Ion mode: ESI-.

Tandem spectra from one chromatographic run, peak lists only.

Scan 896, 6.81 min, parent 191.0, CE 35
> 40 %: 110.9
10–40 %: 172.8
≤ 10 %: 111.9	128.9	174.0

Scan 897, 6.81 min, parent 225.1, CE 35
> 40 %: 178.9

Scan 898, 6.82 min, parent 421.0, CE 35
> 40 %: 190.9
≤ 10 %: 173.0	191.9	316.9	402.8

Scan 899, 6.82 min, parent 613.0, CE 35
> 40 %: 420.9
≤ 10 %: 403.0	422.0	477.7	478.8

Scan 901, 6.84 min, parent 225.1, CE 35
> 40 %: 179.0

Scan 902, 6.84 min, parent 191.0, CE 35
> 40 %: 110.9
10–40 %: 172.9
≤ 10 %: 112.0	129.0	173.9

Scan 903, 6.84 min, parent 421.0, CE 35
> 40 %: 190.9
≤ 10 %: 172.8	192.0	316.8	402.8	404.0

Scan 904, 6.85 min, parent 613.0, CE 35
> 40 %: 420.9
≤ 10 %: 402.9	421.9	477.7	478.8

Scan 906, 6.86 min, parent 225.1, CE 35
> 40 %: 179.0

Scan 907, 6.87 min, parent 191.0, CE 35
> 40 %: 110.9
10–40 %: 172.9
≤ 10 %: 86.9	111.9	128.9	174.0

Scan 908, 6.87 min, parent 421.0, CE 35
> 40 %: 191.0
≤ 10 %: 172.9	192.0	316.8	402.9	403.9

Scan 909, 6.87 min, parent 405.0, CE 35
> 40 %: 190.9
10–40 %: 387.0
≤ 10 %: 173.0	192.0

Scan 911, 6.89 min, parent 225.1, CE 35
> 40 %: 178.9

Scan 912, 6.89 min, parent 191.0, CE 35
> 40 %: 110.9
10–40 %: 172.9
≤ 10 %: 87.0	112.0	129.0	174.0

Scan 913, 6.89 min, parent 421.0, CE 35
> 40 %: 191.0
≤ 10 %: 173.0	192.1	316.8	402.8	403.8

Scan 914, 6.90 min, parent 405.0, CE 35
> 40 %: 190.9
10–40 %: 386.9
≤ 10 %: 173.0	191.9	231.0	301.0	387.9

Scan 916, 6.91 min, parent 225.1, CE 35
> 40 %: 179.0

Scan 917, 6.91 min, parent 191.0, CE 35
> 40 %: 110.9
10–40 %: 172.9
≤ 10 %: 111.9	128.9	131.0	174.0

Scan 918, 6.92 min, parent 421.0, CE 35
> 40 %: 190.9
≤ 10 %: 173.0	317.0	402.8	403.9

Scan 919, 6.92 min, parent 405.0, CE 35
> 40 %: 191.0
10–40 %: 386.9
≤ 10 %: 172.9	192.0	231.1	301.0	360.0	386.2	387.9

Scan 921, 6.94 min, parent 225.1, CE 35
> 40 %: 178.9

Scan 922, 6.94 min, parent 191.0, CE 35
> 40 %: 110.9
10–40 %: 173.0
≤ 10 %: 111.9	129.0	174.0

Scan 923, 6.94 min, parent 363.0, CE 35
> 40 %: 190.9
≤ 10 %: 110.9	133.0	173.0	191.9	258.8	344.9

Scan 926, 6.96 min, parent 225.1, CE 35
> 40 %: 178.9

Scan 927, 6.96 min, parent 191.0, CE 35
> 40 %: 110.9
10–40 %: 173.0
≤ 10 %: 86.8	111.9	128.9	173.9

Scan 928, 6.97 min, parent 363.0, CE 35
> 40 %: 190.9
≤ 10 %: 111.0	132.9	173.0	191.9	258.9	344.9

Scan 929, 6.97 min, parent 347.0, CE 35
> 40 %: 191.0
10–40 %: 329.0
≤ 10 %: 111.0	133.0	172.9	192.0	212.9	242.9	299.9	301.9

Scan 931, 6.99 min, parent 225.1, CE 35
> 40 %: 178.9

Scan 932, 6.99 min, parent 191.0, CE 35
> 40 %: 110.9
10–40 %: 172.9
≤ 10 %: 111.9	129.0	131.0	174.0

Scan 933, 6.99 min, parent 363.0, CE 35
> 40 %: 191.0
≤ 10 %: 111.0	132.9	173.0	192.0	258.9	344.9

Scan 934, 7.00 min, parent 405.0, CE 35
> 40 %: 191.0
10–40 %: 386.9
≤ 10 %: 173.0	192.0	269.7	359.7	388.1

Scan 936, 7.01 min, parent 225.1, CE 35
> 40 %: 178.9

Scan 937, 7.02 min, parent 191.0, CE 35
> 40 %: 110.9
10–40 %: 172.9
≤ 10 %: 111.9	129.1	131.0	173.9

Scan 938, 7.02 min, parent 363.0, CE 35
> 40 %: 190.9
≤ 10 %: 111.0	133.0	173.0	192.0	258.9	344.9

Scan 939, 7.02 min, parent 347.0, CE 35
> 40 %: 191.0
10–40 %: 329.0
≤ 10 %: 111.0	133.1	173.0	192.0	213.0	243.0	299.9	301.9

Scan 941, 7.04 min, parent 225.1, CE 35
> 40 %: 178.9

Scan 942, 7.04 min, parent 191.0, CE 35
> 40 %: 110.9
10–40 %: 172.9
≤ 10 %: 112.0	128.9	133.0	173.9

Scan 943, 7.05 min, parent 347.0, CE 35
> 40 %: 190.9
10–40 %: 328.8
≤ 10 %: 111.0	132.9	173.0	191.9	284.1	299.9	301.8	304.0

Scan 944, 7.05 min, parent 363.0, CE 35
> 40 %: 190.9
≤ 10 %: 110.9	133.0	173.0	192.0	258.9	317.9	344.9

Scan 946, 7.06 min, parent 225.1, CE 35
> 40 %: 179.0

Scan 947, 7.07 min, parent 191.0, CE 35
> 40 %: 110.9
10–40 %: 172.8
≤ 10 %: 111.9	129.0	133.0	173.9

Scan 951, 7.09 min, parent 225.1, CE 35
> 40 %: 178.9
≤ 10 %: 179.9

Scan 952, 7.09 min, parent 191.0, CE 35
> 40 %: 111.0
10–40 %: 172.8
≤ 10 %: 111.9	128.8	130.9	133.0	174.0

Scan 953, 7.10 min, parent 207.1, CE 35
> 40 %: 160.9
≤ 10 %: 133.0

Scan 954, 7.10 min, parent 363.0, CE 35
> 40 %: 190.9
≤ 10 %: 111.0	133.0	173.0	191.9	259.0	318.1	326.8	344.9

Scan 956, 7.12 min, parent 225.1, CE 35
> 40 %: 179.0

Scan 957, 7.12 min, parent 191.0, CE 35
> 40 %: 110.9
10–40 %: 172.9
≤ 10 %: 86.8	111.9	128.9	133.0	173.9

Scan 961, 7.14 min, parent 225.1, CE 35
> 40 %: 178.9

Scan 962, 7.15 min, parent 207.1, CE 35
> 40 %: 160.9
≤ 10 %: 132.9

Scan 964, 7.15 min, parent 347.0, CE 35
> 40 %: 190.9
10–40 %: 328.9
≤ 10 %: 111.0	133.0	191.9	207.0	242.9	284.1	301.8	304.1

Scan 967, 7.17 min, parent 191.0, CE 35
> 40 %: 110.9
10–40 %: 172.9
≤ 10 %: 112.0	129.0	131.0	132.9	173.9

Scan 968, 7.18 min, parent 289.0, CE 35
> 40 %: 132.9
10–40 %: 190.9
≤ 10 %: 114.9	133.9	199.8	221.0	228.9	243.9	245.8	270.9

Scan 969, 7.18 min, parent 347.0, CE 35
> 40 %: 190.9
≤ 10 %: 111.0	133.0	173.1	192.0	207.0	242.9	301.9	304.0	328.9

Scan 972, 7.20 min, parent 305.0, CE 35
> 40 %: 132.9
10–40 %: 244.9
≤ 10 %: 114.9	133.9	206.9	220.9	245.9	286.9

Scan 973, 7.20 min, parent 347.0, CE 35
> 40 %: 191.0
10–40 %: 328.9
≤ 10 %: 111.0	133.0	172.9	192.0	207.1	242.9	301.8	304.0

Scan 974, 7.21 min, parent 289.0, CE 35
> 40 %: 133.0
10–40 %: 190.9
≤ 10 %: 115.0	134.0	200.0	221.0	229.0	243.9	245.9	271.0

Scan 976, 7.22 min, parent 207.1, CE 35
> 40 %: 160.9
≤ 10 %: 133.0

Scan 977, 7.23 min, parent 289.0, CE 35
> 40 %: 132.9
10–40 %: 191.0
≤ 10 %: 115.0	134.0	199.9	220.9	228.9	245.1	245.8	271.0

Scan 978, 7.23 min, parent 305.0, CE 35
> 40 %: 132.9
10–40 %: 244.9
≤ 10 %: 114.9	134.0	207.0	221.0	245.9	286.8

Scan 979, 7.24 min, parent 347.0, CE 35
> 40 %: 190.9
10–40 %: 328.8
≤ 10 %: 111.0	133.0	192.0	207.1	288.9	301.9	304.0	330.0

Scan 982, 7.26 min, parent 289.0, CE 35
> 40 %: 132.9
≤ 10 %: 115.0	133.9	190.9	199.9	229.0	245.1	245.9	270.9	271.9

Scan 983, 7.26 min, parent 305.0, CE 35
> 40 %: 133.0
10–40 %: 244.9
≤ 10 %: 114.9	134.0	207.0	221.0	245.9	286.9

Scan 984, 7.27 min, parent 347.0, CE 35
> 40 %: 190.9
10–40 %: 328.8
≤ 10 %: 110.9	133.0	173.0	191.9	243.0	301.2	301.9	311.0

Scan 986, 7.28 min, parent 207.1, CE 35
> 40 %: 161.0
≤ 10 %: 133.0

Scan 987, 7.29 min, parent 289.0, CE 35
> 40 %: 132.9
≤ 10 %: 115.0	134.0	191.0	199.8	221.0	228.9	243.8	245.8	270.9

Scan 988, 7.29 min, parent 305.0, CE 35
> 40 %: 132.9
10–40 %: 244.9
≤ 10 %: 114.9	134.0	207.1	220.9	246.0	286.8

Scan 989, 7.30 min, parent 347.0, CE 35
> 40 %: 190.9
10–40 %: 328.9
≤ 10 %: 111.0	132.9	192.0	206.9	301.0	301.9	303.9	310.9

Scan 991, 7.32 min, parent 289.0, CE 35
> 40 %: 132.8
≤ 10 %: 114.9	134.0	191.1	199.9	220.9	228.9	244.0	246.0	270.9

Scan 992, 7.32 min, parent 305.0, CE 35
> 40 %: 132.9
10–40 %: 244.9
≤ 10 %: 115.0	133.9	207.1	245.9	286.9

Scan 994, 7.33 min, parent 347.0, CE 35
> 40 %: 191.0
≤ 10 %: 111.0	133.0	192.0	207.0	288.9	299.9	301.9	304.0	328.9

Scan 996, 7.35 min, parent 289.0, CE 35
> 40 %: 132.9
≤ 10 %: 114.9	134.0	191.0	220.9	229.0	246.0	271.0

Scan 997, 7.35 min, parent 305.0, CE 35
> 40 %: 132.9
10–40 %: 244.9
≤ 10 %: 114.9	134.0	207.1	220.9	246.0	286.8

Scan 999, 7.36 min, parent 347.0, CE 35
> 40 %: 191.0
10–40 %: 328.9
≤ 10 %: 111.0	133.0	192.0	206.9	301.1	301.9	304.0	310.9

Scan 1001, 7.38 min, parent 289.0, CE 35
> 40 %: 132.9
≤ 10 %: 115.0	134.0	191.1	221.0	229.0	245.9	271.0

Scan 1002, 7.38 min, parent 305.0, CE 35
> 40 %: 132.9
10–40 %: 244.9
≤ 10 %: 115.0	133.9	207.0	220.9	246.0	286.8

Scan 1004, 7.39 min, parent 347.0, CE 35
> 40 %: 190.9
10–40 %: 328.8
≤ 10 %: 111.0	133.0	191.9	207.0	288.9	301.9	303.9	311.0

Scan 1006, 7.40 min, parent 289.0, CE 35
> 40 %: 132.9
≤ 10 %: 114.9	133.9	191.0	221.0	228.8	245.1	245.9	270.9

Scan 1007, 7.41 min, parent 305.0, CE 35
> 40 %: 133.0
10–40 %: 244.9
≤ 10 %: 114.9	134.0	206.9	220.9	243.0	244.3	245.9	286.9

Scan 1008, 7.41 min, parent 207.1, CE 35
> 40 %: 160.9
≤ 10 %: 133.0

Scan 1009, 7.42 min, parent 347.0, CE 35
> 40 %: 191.0
10–40 %: 328.9
≤ 10 %: 110.9	133.0	192.0	206.9	301.9	304.0	311.0	329.9

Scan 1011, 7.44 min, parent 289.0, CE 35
> 40 %: 132.9
≤ 10 %: 114.9	134.0	191.0	229.0	245.6	271.0

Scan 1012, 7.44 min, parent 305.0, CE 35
> 40 %: 132.9
10–40 %: 244.9
≤ 10 %: 114.9	133.9	207.0	220.8	245.8	286.8

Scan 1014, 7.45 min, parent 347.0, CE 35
> 40 %: 191.0
10–40 %: 329.0
≤ 10 %: 111.1	132.9	192.0	207.1	302.0	302.9	304.0	311.0

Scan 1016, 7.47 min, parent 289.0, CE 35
> 40 %: 132.9
≤ 10 %: 115.0	133.9	190.9	221.0	228.9	245.9	270.9

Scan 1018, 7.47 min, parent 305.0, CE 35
> 40 %: 132.9
10–40 %: 244.9
≤ 10 %: 114.9	134.0	206.9	220.9	246.0	286.9

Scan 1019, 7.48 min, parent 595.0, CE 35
> 40 %: 460.8
10–40 %: 460.1
≤ 10 %: 459.0	461.8	490.9	532.6	549.1	549.9	551.1	558.9

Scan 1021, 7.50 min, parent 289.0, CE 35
> 40 %: 132.9
≤ 10 %: 115.0	133.9	191.0	221.0	228.9	245.2	270.9

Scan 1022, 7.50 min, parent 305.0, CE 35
> 40 %: 132.9
10–40 %: 244.9
≤ 10 %: 115.0	134.0	207.0	221.0	246.0	286.9

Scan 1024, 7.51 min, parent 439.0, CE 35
> 40 %: 304.9
≤ 10 %: 245.0	305.9	392.9

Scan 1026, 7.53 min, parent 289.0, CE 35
> 40 %: 132.9
≤ 10 %: 114.9	133.9	190.9	228.9	245.0	245.9	270.9

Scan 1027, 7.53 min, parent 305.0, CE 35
> 40 %: 132.9
10–40 %: 244.8
≤ 10 %: 114.9	133.9	207.0	220.9	245.9	286.8

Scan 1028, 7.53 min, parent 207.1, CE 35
> 40 %: 160.9
≤ 10 %: 132.9

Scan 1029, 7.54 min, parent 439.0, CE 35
> 40 %: 304.9
≤ 10 %: 245.0	305.9	392.9

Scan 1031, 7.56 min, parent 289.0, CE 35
> 40 %: 133.0
≤ 10 %: 114.9	133.9	191.0	228.9	245.8	270.9	271.8

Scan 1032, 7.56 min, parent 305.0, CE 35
> 40 %: 132.9
10–40 %: 244.9
≤ 10 %: 115.0	134.0	207.1	221.1	246.0	286.9

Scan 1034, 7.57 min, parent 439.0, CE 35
> 40 %: 304.9
≤ 10 %: 245.0	305.9	393.0	393.9

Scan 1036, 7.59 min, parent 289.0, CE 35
> 40 %: 132.9
≤ 10 %: 114.9	134.0	191.1	229.0	270.9	271.9

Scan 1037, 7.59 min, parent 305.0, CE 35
> 40 %: 132.9
10–40 %: 244.9
≤ 10 %: 114.9	133.9	207.0	246.0	286.9

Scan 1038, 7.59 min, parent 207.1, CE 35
> 40 %: 160.9
≤ 10 %: 133.1

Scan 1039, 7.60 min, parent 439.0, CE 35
> 40 %: 304.9
≤ 10 %: 245.0	306.0	392.7

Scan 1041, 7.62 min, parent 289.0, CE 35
> 40 %: 132.9
≤ 10 %: 114.9	134.0	191.0	228.9	229.9	245.9	271.0

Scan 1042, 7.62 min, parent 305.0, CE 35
> 40 %: 132.9
10–40 %: 244.9
≤ 10 %: 114.9	134.0	207.0	246.0	286.9

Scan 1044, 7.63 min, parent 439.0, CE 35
> 40 %: 304.9
≤ 10 %: 245.1	306.0	392.9

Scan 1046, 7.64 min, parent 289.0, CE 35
> 40 %: 132.9
≤ 10 %: 114.9	134.0	191.0	228.9	245.8	270.9

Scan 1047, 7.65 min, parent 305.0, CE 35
> 40 %: 132.9
10–40 %: 244.8
≤ 10 %: 115.0	134.0	246.0	286.9

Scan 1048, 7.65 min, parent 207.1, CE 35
> 40 %: 160.9
≤ 10 %: 133.0

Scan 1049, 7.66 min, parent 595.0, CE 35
> 40 %: 460.7
≤ 10 %: 253.0	327.1	414.9	459.0	461.8	473.0	548.9	549.9	576.0

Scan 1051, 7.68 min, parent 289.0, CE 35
> 40 %: 132.9
≤ 10 %: 114.9	133.9	190.9	228.9	270.9

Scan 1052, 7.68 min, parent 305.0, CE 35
> 40 %: 132.9
10–40 %: 244.9
≤ 10 %: 115.0	134.0	207.1	220.9	245.9	286.8

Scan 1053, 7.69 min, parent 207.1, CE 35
> 40 %: 161.0
≤ 10 %: 133.1

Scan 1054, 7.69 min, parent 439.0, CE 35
> 40 %: 304.9
≤ 10 %: 244.9	306.0	392.8

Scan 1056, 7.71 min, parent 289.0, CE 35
> 40 %: 132.9
≤ 10 %: 115.0	134.0	191.0	199.8	228.9	230.0	245.8	270.9

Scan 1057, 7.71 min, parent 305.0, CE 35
> 40 %: 132.9	244.9
≤ 10 %: 115.0	134.0	207.0	220.9	245.9	286.8

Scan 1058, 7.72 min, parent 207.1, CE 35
> 40 %: 161.0
≤ 10 %: 133.0

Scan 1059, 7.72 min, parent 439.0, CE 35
> 40 %: 304.9
≤ 10 %: 245.0	305.9	392.8

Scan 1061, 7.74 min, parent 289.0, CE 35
> 40 %: 132.9
≤ 10 %: 114.9	134.0	191.0	221.0	228.9	270.9

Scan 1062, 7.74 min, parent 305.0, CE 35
> 40 %: 132.9	244.9
≤ 10 %: 114.9	134.0	207.1	246.0	287.0

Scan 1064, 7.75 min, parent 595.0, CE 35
> 40 %: 460.7
≤ 10 %: 327.1	413.9	459.0	461.5	532.8	558.8
